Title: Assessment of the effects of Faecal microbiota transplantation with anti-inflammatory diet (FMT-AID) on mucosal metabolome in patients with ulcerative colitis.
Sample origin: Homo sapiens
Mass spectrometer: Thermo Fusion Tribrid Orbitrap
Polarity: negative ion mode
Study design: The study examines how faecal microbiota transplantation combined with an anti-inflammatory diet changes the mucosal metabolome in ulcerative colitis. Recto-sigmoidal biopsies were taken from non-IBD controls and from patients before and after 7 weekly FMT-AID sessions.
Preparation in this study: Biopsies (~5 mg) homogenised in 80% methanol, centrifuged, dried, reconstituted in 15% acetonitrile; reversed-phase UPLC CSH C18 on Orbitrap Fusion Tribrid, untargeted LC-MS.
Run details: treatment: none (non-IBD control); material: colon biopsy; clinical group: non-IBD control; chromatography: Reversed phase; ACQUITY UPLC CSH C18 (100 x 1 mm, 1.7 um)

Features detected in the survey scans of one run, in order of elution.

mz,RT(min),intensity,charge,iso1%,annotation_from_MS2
235.9263,2.59,1.3e6,-,-,
115.0036,2.59,8.4e5,1,5,
207.9313,2.59,7.6e5,-,-,
116.9284,2.71,2.9e6,-,-,
323.0291,2.71,1.4e6,-,-,
89.0243,2.79,3.4e6,-,-,
350.1098,2.82,7.4e5,1,14,C13H20NO10-
91.0035,2.85,1.9e6,-,-,
103.0400,2.94,1.4e6,1,4,C4H7O3-
89.0243,2.97,2.9e6,-,-,
611.1457,3.05,1.9e6,1,23,
633.1277,3.05,4.1e5,1,21,
116.9284,3.14,2.6e6,-,-,
89.0243,3.20,2.7e6,-,-,
116.9283,3.26,2.5e6,-,-,
91.0035,3.26,2.0e6,-,-,
89.0242,3.31,2.9e6,-,-,
91.0034,3.46,2.1e6,-,-,
89.0242,3.52,2.5e6,-,-,
207.9311,3.52,8.4e5,1,2,
96.9600,3.52,4.9e5,-,-,
190.9284,3.55,5.2e5,1,3,
239.9031,3.55,3.3e5,-,-,
235.9261,3.58,1.6e6,1,4,
116.9282,3.61,2.6e6,-,-,
89.0242,3.61,2.6e6,-,-,
112.9855,3.61,1.2e6,-,-,C2F3O2-
145.9307,3.61,3.5e5,-,-,
89.0242,3.66,2.5e6,-,-,
145.0504,3.66,3.6e5,1,6,
312.0951,3.72,9.7e5,1,11,
112.9854,3.78,1.3e6,-,-,C2F3O2-
362.0510,3.81,9.7e5,1,10,
174.9560,3.84,6.3e5,1,3,
89.0242,3.87,2.4e6,-,-,
91.0034,3.87,2.0e6,-,-,
346.0561,3.87,1.3e6,1,10,C10H13N5O7P-
267.0740,3.95,5.4e7,1,12,
451.1215,3.95,3.4e5,1,15,C16H23N2O13-
535.1554,3.98,7.5e6,1,23,C20H23N8O10-
335.0615,3.98,2.1e6,1,11,
330.0697,3.98,1.5e6,1,10,
303.0507,3.98,1.4e6,1,11,
557.1372,3.98,8.4e5,1,19,C20H22N8NaO10-
326.0570,3.98,5.5e5,1,10,
411.9967,3.98,5.1e5,-,-,
803.2371,3.98,4.5e5,-,-,
135.0312,3.98,4.1e5,-,-,
365.0509,3.98,4.0e5,1,9,
571.1322,3.98,3.9e5,1,16,C20H24ClN8O10-
267.0674,3.98,3.8e5,1,31,
267.0652,3.98,3.3e5,-,-,
282.0847,4.01,5.9e6,1,11,
550.1663,4.01,1.3e6,1,19,
89.0243,4.04,2.0e6,-,-,
350.0724,4.04,3.5e5,1,11,
131.0348,4.07,9.6e5,1,5,
320.0626,4.13,2.4e6,1,12,C11H14NO10-
302.0520,4.13,8.9e5,1,10,C11H12NO9-
342.0446,4.13,4.4e5,1,11,C11H13NNaO10-
627.0868,4.13,3.5e5,1,19,
429.1268,4.19,5.6e6,1,17,
91.0035,4.19,2.0e6,-,-,
497.1144,4.19,6.7e5,1,18,C17H22N4NaO12-
347.0402,4.22,2.3e6,-,-,Inosine-5'-monophosphate; C10H13N4O8P [M-H]-
89.0242,4.22,2.2e6,-,-,
465.1035,4.22,4.3e5,1,16,C16H22ClN4O10-
475.1323,4.25,5.5e5,1,17,
362.0509,4.31,8.7e5,-,-,
365.1357,4.31,8.2e5,1,18,
91.0035,4.33,2.1e6,-,-,
112.9854,4.33,1.4e6,-,-,C2F3O2-
116.9283,4.36,2.8e6,-,-,
548.1041,4.36,1.6e6,1,18,
115.9205,4.36,1.0e6,-,-,
346.0559,4.36,8.8e5,1,9,C10H13N5O7P-
308.9941,4.39,3.7e5,-,-,
164.0714,4.42,1.8e6,1,10,C9H10NO2-
232.0589,4.42,9.0e5,1,10,C9H11NO2 [M-H+HCOONa]-
474.0731,4.42,4.0e5,1,20,
310.0019,4.42,3.6e5,1,11,
283.0682,4.54,5.8e5,1,10,
376.1182,4.54,5.6e5,1,14,
571.1307,4.59,8.6e5,1,20,
587.1256,4.59,6.7e5,1,19,
89.0241,4.68,1.5e6,-,-,
116.9282,4.74,1.7e6,-,-,
91.0034,4.80,1.9e6,-,-,
158.0819,4.83,4.2e5,1,8,
116.9282,4.91,2.0e6,-,-,
91.0034,4.97,1.8e6,-,-,
218.1032,5.06,2.2e6,1,10,
112.9854,5.11,1.3e6,-,-,
89.0242,5.14,1.3e6,-,-,
415.2311,5.23,5.1e5,1,16,C17H31N6O6-
91.0034,5.29,1.9e6,-,-,
115.9205,5.29,1.2e6,-,-,
572.1150,5.29,3.8e5,1,20,C19H23N7O12P-
112.9854,5.40,1.4e6,-,-,
117.0553,5.43,1.4e6,1,6,
115.9205,5.49,1.3e6,-,-,
203.0824,5.49,9.9e5,1,12,C11H11N2O2-
271.0701,5.49,8.4e5,1,12,C12H12N2NaO4-
145.0503,5.49,7.6e5,-,-,
235.9260,5.58,9.3e5,-,-,
186.0558,5.61,5.2e5,1,9,C11H8NO2-
240.9940,5.66,6.4e5,-,-,
651.0976,5.66,3.5e5,1,21,
181.0504,5.75,5.5e5,1,9,C9H9O4-
89.0242,5.78,1.2e6,-,-,
253.0466,5.87,1.3e6,-,-,
190.0510,5.95,9.2e6,1,10,C10H8NO3-
253.0466,5.95,1.6e6,1,10,
160.0401,5.98,5.2e5,-,-,
204.0300,5.98,3.5e5,-,-,C10H6NO4-
684.3038,6.01,5.3e5,1,32,C29H46N7O10S-
416.2153,6.10,3.4e5,1,17,C17H30N5O7-
137.0241,6.16,1.9e6,1,8,
89.0242,6.16,1.1e6,-,-,
89.0242,6.30,1.2e6,-,-,
277.1228,6.30,1.0e6,1,10,
340.1186,6.30,5.1e5,-,-,
313.0997,6.30,4.9e5,-,-,
235.9260,6.33,9.2e5,-,-,
91.0034,6.39,2.5e6,-,-,
89.0242,6.39,1.2e6,-,-,
91.0036,6.50,2.5e6,1,3,
112.9854,6.53,1.9e6,-,-,C2F3O2-
89.0243,6.53,1.2e6,-,-,
116.9282,6.59,2.8e6,-,-,
174.9561,6.59,9.9e5,1,3,
221.9469,6.59,6.6e5,-,-,
115.9208,6.65,1.8e6,-,-,
146.9658,6.65,6.1e5,-,-,
121.0294,6.71,5.2e5,1,7,
144.9233,6.88,4.0e5,-,-,
115.9207,6.91,2.0e6,-,-,
327.0728,7.20,4.2e5,1,14,C14H15O9-
162.8391,7.20,3.7e5,-,-,
357.0901,7.22,7.9e5,1,10,
116.9285,7.37,2.3e6,-,-,
165.0194,7.37,4.1e5,-,-,
91.0036,7.40,1.9e6,-,-,
235.9263,7.43,5.4e5,-,-,
131.0713,7.43,4.6e5,1,6,
112.9856,7.46,1.6e6,-,-,C2F3O2-
144.0454,7.46,3.5e5,-,-,C9H6NO-
845.8882,7.51,3.8e5,2,76,
214.0485,7.51,3.4e5,-,-,C5H13NO6P-
115.9207,7.54,1.7e6,-,-,
115.9207,7.75,2.0e6,-,-,
100.9335,7.77,5.9e5,-,-,
219.0308,7.86,3.2e6,1,6,
91.0036,7.86,1.6e6,-,-,
183.0663,7.89,6.2e5,-,-,
173.0820,7.92,1.2e6,1,8,Suberic acid; C8H14O4 [M-H]-
115.9207,7.95,2.0e6,-,-,
202.1086,7.98,7.0e5,1,9,C9H16NO4-
91.0037,8.01,1.7e6,-,-,
124.0075,8.07,4.9e5,-,-,
112.9858,8.10,1.8e6,-,-,C2F3O2-
151.0404,8.19,9.7e5,1,8,
343.1414,8.24,4.9e5,1,16,
171.0667,8.27,5.5e5,1,8,
261.1355,8.27,3.2e5,-,-,C12H21O6-
116.9286,8.33,2.3e6,-,-,
589.3061,8.36,4.1e5,1,31,
116.9287,8.42,2.4e6,-,-,
115.9210,8.45,2.2e6,-,-,
352.0590,8.48,2.1e6,1,16,4'-O-Demethyl pantoprazole sulfide; C15H13F2N3O3S [M-H]-
187.0982,8.50,3.9e6,1,10,C9H16O4 [M-H]-
209.0802,8.50,4.7e5,-,-,
116.9287,8.53,2.2e6,-,-,
115.9210,8.56,2.4e6,-,-,
145.0873,8.56,7.3e5,1,8,
91.0039,8.62,1.4e6,-,-,
317.1521,8.62,3.3e5,1,18,
112.9859,8.65,1.7e6,-,-,C2F3O2-
225.0622,8.68,8.4e5,-,-,
214.1456,8.68,3.2e5,-,-,
355.1052,8.74,5.6e5,1,15,C16H19O9-
160.8425,8.77,1.2e6,-,-,
162.8395,8.77,1.2e6,1,2,
170.8713,8.77,6.4e5,1,2,
126.8813,8.77,4.4e5,-,-,
180.9001,8.77,4.3e5,-,-,
243.0631,8.77,3.3e5,-,-,
115.9210,8.82,2.5e6,-,-,
137.0247,8.82,6.3e5,1,7,C7H5O3-
405.1938,8.88,9.1e5,1,23,Cortisone; C21H28O5 [M+HCOO]-
201.1138,8.88,7.3e5,-,-,C10H17O4-
422.1840,8.88,6.7e5,1,23,
491.1402,8.88,3.7e5,1,29,
116.9286,8.91,2.2e6,-,-,
115.9210,8.94,2.7e6,1,11,
230.9977,8.97,7.4e5,1,8,C8H7O6S-
100.9338,9.00,9.4e5,-,-,
130.9444,9.00,8.5e5,-,-,
228.1613,9.00,3.4e5,-,-,
116.9287,9.03,2.0e6,-,-,
179.0717,9.14,5.1e5,-,-,
251.0933,9.14,4.9e5,1,12,C13H15O5-
385.2248,9.14,3.6e5,1,18,C20H33O7-
293.0504,9.20,5.7e5,-,-,
247.0446,9.20,4.7e5,-,-,
215.1294,9.20,3.4e5,-,-,
112.9857,9.23,3.4e6,1,2,C2F3O2-
91.0038,9.23,1.1e6,-,-,
349.2033,9.23,4.6e5,1,19,
221.0825,9.23,3.5e5,1,11,
417.1910,9.23,3.3e5,-,-,
242.1769,9.29,5.6e6,1,14,C13H24NO3-
310.1647,9.29,1.2e6,-,-,C14H25NNaO5-
367.2140,9.29,4.7e5,1,21,
227.1295,9.29,4.1e5,1,11,
193.0875,9.32,2.4e6,1,12,
313.1206,9.32,6.0e5,1,19,
390.2514,9.32,4.1e5,-,-,
369.2298,9.32,3.7e5,1,20,C20H33O6-
112.9859,9.34,2.9e6,-,-,C2F3O2-
190.9290,9.34,1.7e6,1,3,
180.9002,9.34,1.3e6,1,2,
146.9390,9.34,1.1e6,1,2,
158.9789,9.34,8.3e5,1,2,
136.9101,9.34,7.3e5,-,-,
226.9667,9.34,5.1e5,1,10,
160.8426,9.37,1.8e6,-,-,
162.8395,9.37,1.7e6,-,-,
170.8714,9.37,1.4e6,-,-,
207.1033,9.37,1.1e6,1,13,
126.8814,9.37,9.3e5,-,-,
172.8684,9.37,9.2e5,-,-,
251.0935,9.37,8.1e5,1,13,
128.8784,9.37,6.0e5,-,-,
164.8366,9.37,5.4e5,-,-,
351.2194,9.40,9.8e6,1,22,
419.2073,9.40,4.1e6,1,22,
333.2087,9.40,1.1e6,1,21,
329.2349,9.40,8.9e5,1,19,
387.1963,9.40,4.5e5,1,20,
414.2156,9.40,3.7e5,1,19,
315.1980,9.40,3.5e5,1,19,
451.1448,9.40,3.5e5,-,-,
353.2349,9.43,1.6e6,1,23,C20H33O5-
421.2232,9.43,6.4e5,1,20,
229.1455,9.46,4.4e5,-,-,
420.2358,9.49,4.8e5,1,24,
464.2789,9.49,4.2e5,1,24,
420.2531,9.52,6.2e7,1,25,
374.2467,9.52,1.3e7,1,22,
115.9211,9.52,3.2e6,-,-,
410.2241,9.52,1.9e6,1,20,
437.2426,9.52,1.8e6,1,22,
506.1989,9.52,1.5e6,1,29,
375.0543,9.55,1.1e6,-,-,
329.0486,9.55,6.1e5,-,-,
311.1878,9.55,5.1e5,1,17,
668.4318,9.58,7.8e5,1,39,
293.1773,9.61,1.4e7,1,19,
309.1722,9.61,2.1e6,1,18,C17H25O5-
361.1651,9.61,1.4e6,1,19,
239.1298,9.61,1.0e6,1,13,C13H19O4-
236.1063,9.61,1.0e6,1,13,
378.1554,9.61,6.5e5,1,18,
221.1555,9.61,4.9e5,-,-,
333.2083,9.64,1.3e6,1,21,
243.1606,9.67,9.4e5,1,13,Brassylic acid; C13H24O4 [M-H]-
568.3640,9.70,1.4e7,1,31,
395.2448,9.70,1.5e6,1,22,
459.2037,9.70,1.1e6,1,27,
379.2500,9.70,5.3e5,1,21,C22H35O5-
636.3516,9.70,5.0e5,1,28,
558.3353,9.70,4.7e5,1,25,
591.3204,9.70,4.5e5,1,33,C33H43N4O6-
450.3004,9.72,1.9e6,1,25,C22H45NO6P-
187.1341,9.72,1.3e6,1,10,C10H19O3-
255.1606,9.72,4.8e5,1,13,C14H23O4-
227.1656,9.72,4.4e5,-,-,
264.0090,9.72,3.6e5,1,10,Tizoxanide; C10H7N3O4S [M-H]-
263.1658,9.72,3.5e5,-,-,C16H23O3-
194.0824,9.75,1.0e6,-,-,
435.2515,9.78,1.8e7,1,27,C23H35N2O6-
471.2287,9.78,2.3e6,1,25,C23H36ClN2O6-
498.2470,9.78,5.2e5,1,22,
291.1609,9.78,4.9e5,-,-,C17H23O4-
327.2337,9.84,4.4e6,1,24,C22H31O2-
433.2356,9.84,3.7e5,-,-,
480.3110,9.87,3.9e7,1,26,
390.2409,9.87,3.0e6,1,23,C21H32N3O4-
580.2363,9.87,4.7e5,1,31,
267.1243,9.87,4.2e5,-,-,C14H19O5-
548.2983,9.90,1.4e6,1,24,
293.8602,9.90,9.5e5,1,7,
257.1763,9.90,5.2e5,1,13,
291.8621,9.90,4.7e5,-,-,C7H4Br2NO2-
488.3155,9.90,3.7e5,1,24,
267.1144,9.90,3.5e5,1,13,
303.2338,9.93,7.1e7,1,21,C20H31O2-
130.9442,9.93,2.1e6,-,-,
335.2234,9.93,1.7e6,1,20,
403.1591,9.93,1.7e6,1,21,
134.8946,9.93,4.3e5,-,-,
303.2296,9.96,1.3e6,1,29,
607.4747,9.96,1.1e6,1,42,C40H63O4-
115.9207,9.99,5.0e6,-,-,
266.1038,9.99,4.7e6,1,15,
116.9284,9.99,3.0e6,-,-,
303.2442,9.99,3.6e5,-,-,
371.2211,10.02,2.2e6,1,20,
277.1814,10.02,1.8e6,1,18,C17H25O3-
311.1689,10.02,1.4e6,1,18,C17H27O3S-
311.2229,10.02,5.4e5,1,17,
339.2101,10.02,5.1e5,1,22,
439.2088,10.02,3.3e5,1,19,
297.1535,10.05,7.6e5,1,16,C16H25O3S-
172.9914,10.05,3.9e5,1,7,
276.0010,10.05,3.2e5,1,11,
279.2332,10.08,5.8e6,1,20,C18H31O2-
279.1973,10.08,3.9e6,1,19,
116.9282,10.08,3.6e6,-,-,
112.9856,10.08,1.9e6,1,2,C2F3O2-
230.9971,10.08,1.4e6,1,8,C8H7O6S-
233.1549,10.08,1.3e6,1,15,
190.9285,10.08,4.2e5,-,-,
398.1329,10.08,4.0e5,1,15,
347.1846,10.08,3.9e5,-,-,
425.1643,10.08,3.5e5,-,-,
225.0618,10.08,3.5e5,-,-,
130.9442,10.11,2.7e6,-,-,
379.1589,10.11,1.1e6,1,17,
452.3156,10.11,3.2e5,1,25,
115.9207,10.14,6.5e6,-,-,
343.2496,10.14,4.4e5,1,19,C19H35O5-
313.2388,10.14,3.7e5,1,17,
453.2868,10.17,6.2e5,1,25,C25H41O7-
407.2811,10.17,4.2e5,1,26,
594.3790,10.20,4.2e6,1,32,LPC 20:1; C28H56NO7P [M+HCOO]-
277.1450,10.20,4.1e5,1,14,
293.2127,10.23,1.1e6,1,19,C18H29O3-
281.2126,10.23,8.2e5,1,15,
506.3262,10.28,5.9e6,1,28,
317.2127,10.28,1.5e6,1,21,
574.3138,10.28,3.6e5,1,26,
269.2127,10.31,1.2e6,1,17,
285.2076,10.31,3.6e5,1,14,
100.9335,10.34,1.9e6,-,-,
271.2283,10.37,1.5e6,1,16,C16H31O3-
295.2283,10.40,3.1e7,1,20,
363.2160,10.40,1.9e6,1,19,C19H32NaO5-
481.3656,10.40,1.2e6,1,29,
567.3118,10.40,1.1e6,1,35,
331.2051,10.40,4.7e5,1,21,
498.3559,10.40,4.0e5,1,25,
144.9234,10.40,3.4e5,-,-,
115.9207,10.43,6.0e6,-,-,
250.1452,10.43,1.4e6,1,14,
293.2131,10.43,1.1e6,1,17,C18H29O3-
325.1849,10.43,1.1e6,1,19,C18H29O3S-
307.2283,10.43,4.2e5,-,-,
319.2283,10.46,1.7e7,1,22,
276.1609,10.46,1.6e6,1,17,C16H22NO3-
387.2161,10.46,1.1e6,1,22,C21H32NaO5-
301.2176,10.46,3.7e5,-,-,
329.2491,10.49,2.7e6,1,24,
498.2637,10.49,2.3e6,1,28,LPE 20:5; C25H42NO7P [M-H]-
512.3003,10.49,2.1e6,1,25,LPC 14:0; C22H46NO7P [M+HCOO]-
343.2284,10.49,1.1e6,1,23,
311.2232,10.49,6.0e5,1,17,
655.3616,10.49,3.2e5,-,-,C36H51N2O9-
424.2479,10.52,5.5e5,1,20,
297.2439,10.58,1.5e6,1,19,
562.3162,10.58,8.4e5,1,27,LPC 18:3; C26H48NO7P [M+HCOO]-
474.2635,10.58,5.0e5,1,22,LPE 18:3; C23H42NO7P [M-H]-
321.2441,10.61,1.8e6,1,21,
347.1722,10.61,1.2e6,1,10,
345.2443,10.61,8.8e5,1,23,C22H33O3-
391.2868,10.61,6.9e5,1,22,
437.2919,10.61,6.5e5,1,24,C25H41O6-
552.3683,10.61,3.9e5,1,25,
464.3160,10.66,2.6e7,1,25,
450.2640,10.66,3.2e6,1,23,LPE 16:1; C21H42NO7P [M-H]-
538.3163,10.66,3.1e6,1,28,
532.3033,10.66,8.9e5,1,22,
551.3868,10.66,7.2e5,1,31,
447.0933,10.66,5.0e5,-,-,
564.2414,10.66,3.4e5,1,30,
130.9441,10.69,4.5e6,-,-,
588.3321,10.69,1.4e6,1,28,LPC 20:4; C28H50NO7P [M+HCOO]-
492.3472,10.69,1.4e6,1,26,C25H51NO6P-
305.2492,10.72,6.3e6,1,22,
524.2794,10.72,2.3e6,1,28,LPE 22:6; C27H44NO7P [M-H]-
405.1749,10.72,7.0e5,1,24,
500.2795,10.75,1.5e7,1,28,
115.9208,10.75,1.0e7,1,9,
116.9282,10.75,4.7e6,-,-,
255.2334,10.75,4.4e6,1,17,
100.9335,10.75,3.7e6,-,-,
355.1591,10.75,3.0e6,1,21,
132.9233,10.75,1.1e6,-,-,
134.8946,10.75,7.7e5,-,-,
